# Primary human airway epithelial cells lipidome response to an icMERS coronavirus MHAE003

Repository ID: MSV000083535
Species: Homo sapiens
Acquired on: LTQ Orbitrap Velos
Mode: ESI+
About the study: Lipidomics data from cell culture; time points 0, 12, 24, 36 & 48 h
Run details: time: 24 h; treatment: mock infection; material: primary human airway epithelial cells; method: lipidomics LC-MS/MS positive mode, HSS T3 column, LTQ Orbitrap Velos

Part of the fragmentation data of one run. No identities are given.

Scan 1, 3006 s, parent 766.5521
strong (>30%): 184.0732
medium (5-30%): 155.0103 185.0768 186.0773 211.0362
weak (<5%): 95.0856 98.9840 109.1010 121.1010 511.2614 567.3223 623.3845

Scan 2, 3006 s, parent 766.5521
strong (>30%): 184.1343 625.7167 679.6481 749.7416
medium (5-30%): 185.0715 377.4423 483.5263 623.6611 629.9305 630.8332 707.0240 707.8730 747.9658 748.8850
weak (<5%): 185.9095 457.5150 475.5025 708.7556

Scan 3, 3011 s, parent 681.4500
strong (>30%): 624.6271 625.5560
medium (5-30%): 568.5053 569.5163
weak (<5%): 609.5716 623.6183 626.4907

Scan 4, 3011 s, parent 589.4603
strong (>30%): 531.7047 571.7952
medium (5-30%): 529.7570 533.6357 543.6713 553.7528 554.7565 570.8066 572.7168
weak (<5%): 407.6873 459.7477 463.8235 477.7535 479.7183 501.6653 513.6638 532.7592 535.7007

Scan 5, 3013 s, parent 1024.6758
strong (>30%): 520.6823 1006.9579
medium (5-30%): 538.8479 700.8813 844.8156 862.9064
weak (<5%): 682.9219 862.3052 866.8549 910.9463 993.0825

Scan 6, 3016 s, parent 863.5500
strong (>30%): 603.8347 731.8446 732.7917 831.8312 845.9574
medium (5-30%): 497.5271 520.7130 521.7785 585.6609 601.7131 602.8167 679.0355 730.8949 803.9094 805.2749 805.9993 845.0190 846.9131

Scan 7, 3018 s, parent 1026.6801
strong (>30%): 1008.9530
medium (5-30%): 520.7169 521.7191 522.7634 539.9851 846.9224 864.0413 864.9569
weak (<5%): 538.7981 682.8287 684.8601 846.0283 1006.9890

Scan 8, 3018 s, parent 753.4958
strong (>30%): 693.6918 694.7352
medium (5-30%): 569.7128 570.6624 706.7537 735.8727
weak (<5%): 184.1515 364.4380 390.3399 467.5496 612.7827 659.7793 667.7235 673.7456 680.7627 695.8646 717.8009 734.8669

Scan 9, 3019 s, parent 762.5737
strong (>30%): 184.1424 577.7345 704.7681 744.8322
medium (5-30%): 185.0470 575.7880 576.7203 621.7401 675.7683 745.9410
weak (<5%): 281.2684 523.6032 603.7982 650.6711 657.7708 699.9073 703.8049 744.0352

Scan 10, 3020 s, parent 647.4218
strong (>30%): 535.2968 591.3596 647.4219
medium (5-30%): 479.2344

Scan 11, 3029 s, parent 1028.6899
strong (>30%): 1010.9620
medium (5-30%): 283.1946 521.7661 522.7775 523.7146 524.7434 539.7493 627.7810 702.5271 848.9174 866.9108 952.7223 971.0602 993.5306 1010.3539 1011.9674
weak (<5%): 540.7205 731.8430

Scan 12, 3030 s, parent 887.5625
strong (>30%): 184.0731 627.5336
medium (5-30%): 96.9349 161.8419 206.1331 283.0187 283.2609 284.0238 339.2898 547.9364 553.5010 566.9221 642.4805 680.3029 845.5679

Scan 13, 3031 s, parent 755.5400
strong (>30%): 184.1261 695.6835
medium (5-30%): 185.0419 571.6666 696.6881
weak (<5%): 572.7299 694.7306

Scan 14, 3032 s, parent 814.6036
strong (>30%): 184.1639 629.7637
medium (5-30%): 227.2649 627.7124 628.7659 755.9065 756.8439 782.9735 796.9153
weak (<5%): 185.2219 256.2257 478.5120 630.7021 698.9343 716.8772 755.0417 779.9866 806.0757

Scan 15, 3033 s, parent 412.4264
strong (>30%): 300.3257
medium (5-30%): 282.3156 301.1412 383.4057 384.4097 394.4048
weak (<5%): 95.0855 97.1014 109.1013 123.1165 142.1234 189.0157 296.3326 323.0516 326.3800 338.3430 351.3641 382.4023

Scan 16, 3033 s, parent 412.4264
strong (>30%): 366.7044 383.6959 384.7308
medium (5-30%): 95.0891 124.9333 207.2533 217.2555 222.1638 283.2676 302.3551 335.7803 339.6696 353.6844 354.9171 371.4147 376.6962 382.6985 403.7372

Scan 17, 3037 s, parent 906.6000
strong (>30%): 601.7479 888.2021 888.9464 889.8871
medium (5-30%): 303.2729 306.3474 348.4093 429.2931 579.8789 706.0443 712.5717 776.0837 846.5631 848.0573 848.8423 870.8638 871.9611 874.8252

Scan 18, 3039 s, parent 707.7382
strong (>30%): 184.0732 354.3729
medium (5-30%): 185.0769 186.0777

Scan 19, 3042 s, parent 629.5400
strong (>30%): 611.7729 612.6876
medium (5-30%): 244.2624 264.1358 265.3259 338.3152 342.3027 346.4202 499.5105 517.6644 537.7996 540.2880 541.5923 555.6763 566.6631 573.7178 593.6796 611.0880

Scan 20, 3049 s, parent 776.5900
strong (>30%): 184.1185 591.7960 717.7120 718.8247
medium (5-30%): 184.9729 390.4080 577.8376 590.7997 593.7679 635.7796 716.7717 758.8062 759.8046
weak (<5%): 510.4807 522.6407 589.8004 663.9095 757.7777

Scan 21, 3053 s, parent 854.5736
strong (>30%): 794.7592 796.8062 836.8691
medium (5-30%): 184.2074 476.3905 502.5535 574.5301 575.8617 577.6592 588.5942 599.8206 669.8660 671.8331 695.7655 796.0822 820.9999 822.8990 837.9000

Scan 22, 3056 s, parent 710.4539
strong (>30%): 164.0081 184.0734 647.4209
medium (5-30%): 120.9661 185.0770 186.0783 208.9755 260.0965 264.1921 299.0164 325.2647 361.3217 472.7139 497.3968 513.2762 547.4726 569.4536 603.4960

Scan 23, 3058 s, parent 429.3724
strong (>30%): 173.1701 219.2025 341.1681
medium (5-30%): 149.1562 173.7950 186.9624 319.0824 320.0117 359.0809 410.6511
weak (<5%): 145.1703 371.4580 401.4839 421.3987

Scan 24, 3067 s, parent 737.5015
strong (>30%): 184.0731
medium (5-30%): 185.0766 605.3771 639.4440
weak (<5%): 402.7425 403.3999 426.7502 427.7490 459.8455 470.6817 522.2209 549.3058 562.8951 581.3657 603.4863 621.5782 642.5170 709.0717

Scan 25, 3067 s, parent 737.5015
strong (>30%): 184.1526 552.7296 639.7024 679.6035
medium (5-30%): 551.9692 596.6517 718.9083 719.7537
weak (<5%): 185.0850 453.4236 481.5290 608.6296 624.7128 661.7008 665.9323 677.6284 680.5723 691.9019

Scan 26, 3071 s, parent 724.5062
strong (>30%): 549.3123 605.3754 661.4379
medium (5-30%): 184.0734 551.3284 607.3912 679.4478
weak (<5%): 493.2504 495.2660 623.3864

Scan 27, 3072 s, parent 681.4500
strong (>30%): 550.3153 551.3187 607.3810 663.4432
medium (5-30%): 264.2690 475.2633 494.2541 495.2549 497.2700 553.3356 606.3781
weak (<5%): 265.2719 493.2530 496.2707 549.3111 552.3302 609.3943 625.3617

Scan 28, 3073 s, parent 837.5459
strong (>30%): 652.7544 819.8274
medium (5-30%): 577.8408 651.9424 654.5474 677.8163 678.7336 680.6964 681.8787 682.6707 706.6033 720.2068 721.0775 725.8595 778.9615 779.9045 805.8859 820.8109

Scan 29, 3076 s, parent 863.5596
strong (>30%): 603.7231 732.7461 805.8398 845.8850
medium (5-30%): 478.3112 521.6768 555.3394 607.5807 677.4722 678.7880 679.8834 680.6515 682.7365 731.7502 778.7374 804.1453 804.7565 831.9340

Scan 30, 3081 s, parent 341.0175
strong (>30%): 325.0609
medium (5-30%): 97.0634 267.3273 283.3103 284.3417 326.0174
weak (<5%): 200.1615 222.2671 229.2045 263.2734 271.7594 279.2963 281.1311 312.8300 324.2949

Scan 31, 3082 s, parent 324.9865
strong (>30%): 151.1945 193.1020 252.2114 265.3278 269.2825 310.1581
medium (5-30%): 131.1751 140.1088 141.1880 191.8250 209.2498 239.2477 267.3068 268.2399 297.3648 308.9685

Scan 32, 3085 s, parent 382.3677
strong (>30%): 95.1086 151.1776 153.1996 195.2254 207.1580 209.2069 321.7661 327.2214 351.2194 352.4055
medium (5-30%): 99.1292 242.2553 253.3192 285.1364 307.1417 337.4044

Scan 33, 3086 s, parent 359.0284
strong (>30%): 123.1286 163.1718 197.1808 245.8161 259.2509 271.1899 299.2954 301.3419 302.3073 314.3056 317.2512 322.3798 327.1325 342.4147 343.2097
medium (5-30%): 215.2409 260.0019 270.1039

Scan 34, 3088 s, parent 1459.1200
strong (>30%): 703.7526 756.7427 939.8413
medium (5-30%): 770.7783
weak (<5%): 685.7765 717.8447 940.4796

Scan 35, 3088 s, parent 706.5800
strong (>30%): 184.0733 185.0769
medium (5-30%): 186.0775
weak (<5%): 124.9998 187.0810

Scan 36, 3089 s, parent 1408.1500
strong (>30%): 184.0732
medium (5-30%): 124.9999 185.0768
weak (<5%): 98.9843 186.0776

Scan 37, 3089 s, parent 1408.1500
strong (>30%): 703.8506 704.7944 886.8784 887.8788
medium (5-30%): 705.7518 888.8458
weak (<5%): 685.8312 686.8027 717.7899 718.8304

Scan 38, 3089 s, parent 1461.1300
strong (>30%): 703.8151 704.8087 756.7851 757.7992 939.9000 940.8821
medium (5-30%): 705.8168 730.7682 758.7948 770.8172 771.8119 941.8573
weak (<5%): 717.8369 718.8944 731.7726

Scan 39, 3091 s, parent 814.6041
strong (>30%): 629.8365 756.8934
medium (5-30%): 184.2160 574.4269 627.8530 629.1215 643.1479
weak (<5%): 297.3442 322.1984 476.5140 535.8048 626.8571 716.8384 778.9985 798.0653

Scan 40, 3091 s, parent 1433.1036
strong (>30%): 703.7944 730.8008 913.8480
medium (5-30%): 744.7900
weak (<5%): 685.8604 717.8069 730.1117 914.9799

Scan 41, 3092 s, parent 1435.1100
strong (>30%): 703.8093 704.8138 730.7697 731.7812 913.8962 914.9128 915.8777
medium (5-30%): 705.8120 732.7762 744.8153 745.7917
weak (<5%): 685.8298 686.8386 717.7979 718.8368 1375.4106

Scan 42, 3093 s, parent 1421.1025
strong (>30%): 703.7871 718.7923 719.7641 901.8804 902.8552
medium (5-30%): 704.8245 717.9485 732.7441
weak (<5%): 733.8619

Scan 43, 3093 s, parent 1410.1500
strong (>30%): 184.0731
medium (5-30%): 185.0767 186.0776
weak (<5%): 98.9844 104.1070 124.9998

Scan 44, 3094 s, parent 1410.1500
strong (>30%): 703.8198 704.8190 705.7897 706.7968 887.9164 888.8883 889.9037
medium (5-30%): 707.8235 886.9244 890.9490
weak (<5%): 686.7948 687.7812 717.8306 718.8335 719.8272 810.0769

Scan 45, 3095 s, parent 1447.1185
strong (>30%): 703.7869 744.7988 745.8068 927.8842 928.8923
medium (5-30%): 704.7999 758.8472
weak (<5%): 685.7043 717.8833 718.7865 730.7844 743.9674 759.8955 847.7990 849.0406

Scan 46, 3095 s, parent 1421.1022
strong (>30%): 703.7792 718.7784 901.8157
medium (5-30%): 717.9540 732.7618

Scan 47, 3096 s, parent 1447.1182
strong (>30%): 703.8168 744.8226 927.8531
medium (5-30%): 758.8192
weak (<5%): 685.8660 717.7668 743.9319 886.9506 1388.4365

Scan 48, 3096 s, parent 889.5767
strong (>30%): 184.0731
medium (5-30%): 106.9103 114.8560 181.8042 185.0764 186.0775 196.0104 314.7948 490.1035 561.4291 882.1432
weak (<5%): 97.0868 107.8987 428.2721 763.4635

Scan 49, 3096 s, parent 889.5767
strong (>30%): 629.8226 706.8818 757.9337 758.8882 871.8530
medium (5-30%): 283.3375 581.5275 607.5056 704.8684 705.8224 756.9779 831.6947 859.5762
weak (<5%): 628.8535 707.5769 725.9882 744.7817 831.0409

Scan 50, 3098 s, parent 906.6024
strong (>30%): 429.3695 430.0389 646.8887 871.9027 889.3927
medium (5-30%): 308.2498 355.3396 399.6781 555.7571 582.8350 626.6177 640.8768 652.8740 756.6461 794.0452 835.8379 858.2168 887.2130

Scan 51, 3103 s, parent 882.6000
strong (>30%): 575.9188 823.2366 864.9408
medium (5-30%): 550.8811 603.8848 622.7419 677.6771 696.7103 697.9031 746.2904 758.0092 767.8463 769.9282 808.0551 810.3435 825.1095 842.8278 850.9814

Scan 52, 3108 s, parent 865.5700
strong (>30%): 833.9042
medium (5-30%): 603.7856 604.8062 605.9655 680.8612 734.7692 807.8729 847.9463 848.9800
weak (<5%): 233.2380 522.8805 614.7927 680.0681 753.8046 790.0870 805.8984 807.1228 845.8390

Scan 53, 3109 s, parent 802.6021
strong (>30%): 184.1535 603.8511 743.7175 784.9197
medium (5-30%): 503.7540 547.7274 617.9005 619.7844 683.7520 744.8911 766.7618 768.9475 770.9738 785.9066
weak (<5%): 680.7087 681.7357 704.4886 762.5701

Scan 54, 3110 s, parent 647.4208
strong (>30%): 535.2971 591.3600 647.4225
medium (5-30%): 479.2346

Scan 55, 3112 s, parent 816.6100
strong (>30%): 184.0819 631.7753
medium (5-30%): 518.4359 561.7362 603.7646 675.8163 731.7299 756.7854 757.8241 758.8267 798.9056 799.9100
weak (<5%): 629.8233 633.6997 718.8057 730.8239 755.9779 784.7480

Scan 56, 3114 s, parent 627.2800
strong (>30%): 253.3185 269.3363 343.3780 502.6561 571.6323 610.1315
medium (5-30%): 145.0955 171.1912 181.1696 185.2222 217.2494 229.2612 340.2699 395.4343 503.6518 553.8399 570.5890 608.8591

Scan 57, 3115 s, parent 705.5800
strong (>30%): 184.0731
medium (5-30%): 185.0768 186.0776

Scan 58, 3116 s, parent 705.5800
strong (>30%): 184.1462 185.1465
medium (5-30%): 186.1587 687.8186
weak (<5%): 686.9515

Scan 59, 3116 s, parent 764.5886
strong (>30%): 579.7029 706.8296
medium (5-30%): 577.7058 578.6956
weak (<5%): 623.7352 666.8300

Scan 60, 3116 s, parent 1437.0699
strong (>30%): 706.7640 707.7668 730.7728 731.7698
medium (5-30%): 720.7657 744.7796 745.8600 913.9337
weak (<5%): 721.8077 889.9023 914.9049 1377.5424 1378.3639
